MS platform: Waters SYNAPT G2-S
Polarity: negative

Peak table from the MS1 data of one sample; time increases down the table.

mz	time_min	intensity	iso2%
623.576	13.73	5.8e2	-
595.373	13.73	5.5e2	-
498.309	13.73	5.5e2	-
341.270	13.73	5.3e2	-
509.459	13.73	5.0e2	-
323.189	13.73	4.7e2	-
449.311	13.73	4.6e2	-
249.965	13.73	4.4e2	-
489.326	13.73	4.3e2	-
640.427	13.73	4.3e2	-
331.123	13.73	4.2e2	-
156.981	13.73	4.1e2	-
295.952	13.73	3.8e2	-
295.156	13.73	3.8e2	-
377.162	13.73	3.7e2	-
547.405	13.73	3.4e2	-
351.184	13.73	3.3e2	-
167.107	13.73	3.2e2	-
411.349	13.78	6.1e2	-
397.370	13.78	5.5e2	-
572.346	13.78	5.3e2	-
381.194	13.78	5.3e2	-
721.558	13.78	5.0e2	-
267.234	13.78	4.6e2	-
775.493	13.78	4.4e2	-
253.145	13.78	4.3e2	-
585.367	13.78	3.9e2	-
243.197	13.78	3.7e2	-
517.358	13.78	3.6e2	-
1176.785	13.78	3.4e2	-
395.318	13.83	6.0e2	-
408.192	13.83	4.7e2	-
269.177	13.83	4.6e2	-
655.444	13.83	3.6e2	-
627.411	13.83	3.5e2	-
481.300	13.83	3.5e2	-
717.601	13.88	6.6e2	-
780.595	13.88	6.0e2	-
737.557	13.88	6.0e2	-
639.486	13.88	4.9e2	-
721.542	13.88	4.8e2	-
441.254	13.88	4.4e2	-
680.621	13.88	4.4e2	-
275.091	13.88	4.3e2	-
295.179	13.93	5.3e2	-
1175.783	13.93	4.4e2	-
345.137	13.93	4.2e2	-
443.304	13.93	4.1e2	-
165.021	13.93	3.2e2	-
378.919	13.98	4.8e2	-
218.983	13.98	4.2e2	-
603.465	13.98	4.2e2	-
763.534	13.98	3.4e2	-
423.422	14.06	4.9e2	-
840.485	14.06	4.5e2	-
588.478	14.06	3.6e2	-
749.537	14.11	6.7e2	-
598.508	14.11	6.4e2	-
721.562	14.11	5.5e2	-
654.584	14.11	5.1e2	-
561.491	14.11	4.8e2	-
777.552	14.11	4.6e2	-
160.976	14.11	4.5e2	-
113.926	14.11	3.9e2	-
495.444	14.16	6.4e2	-
611.566	14.16	5.9e2	-
601.530	14.16	5.9e2	-
698.594	14.16	5.2e2	-
738.563	14.16	4.5e2	-
712.611	14.16	3.8e2	-
237.079	14.16	3.5e2	-
482.432	14.21	5.3e2	-
552.503	14.21	4.9e2	-
215.166	14.21	3.8e2	-
782.617	14.26	5.5e2	-
735.546	14.26	4.7e2	-
668.521	14.31	6.7e2	-
685.438	14.31	5.3e2	-
168.030	14.31	5.0e2	-
475.175	14.31	4.3e2	-
842.563	14.31	4.1e2	-
559.438	14.31	4.1e2	-
360.974	14.31	4.0e2	-
666.062	14.31	3.9e2	-
565.522	14.36	4.2e2	-
563.506	14.36	3.9e2	-
1041.660	14.36	3.3e2	-
654.605	14.42	6.7e2	-
491.343	14.42	6.3e2	-
517.391	14.42	6.0e2	-
571.499	14.42	5.5e2	-
223.134	14.42	5.4e2	-
225.150	14.42	5.0e2	-
766.606	14.42	5.0e2	-
114.989	14.42	4.3e2	-
537.491	14.42	3.9e2	-
743.394	14.42	3.6e2	-
823.646	14.47	5.4e2	-
645.534	14.47	4.4e2	-
267.125	14.47	3.6e2	-
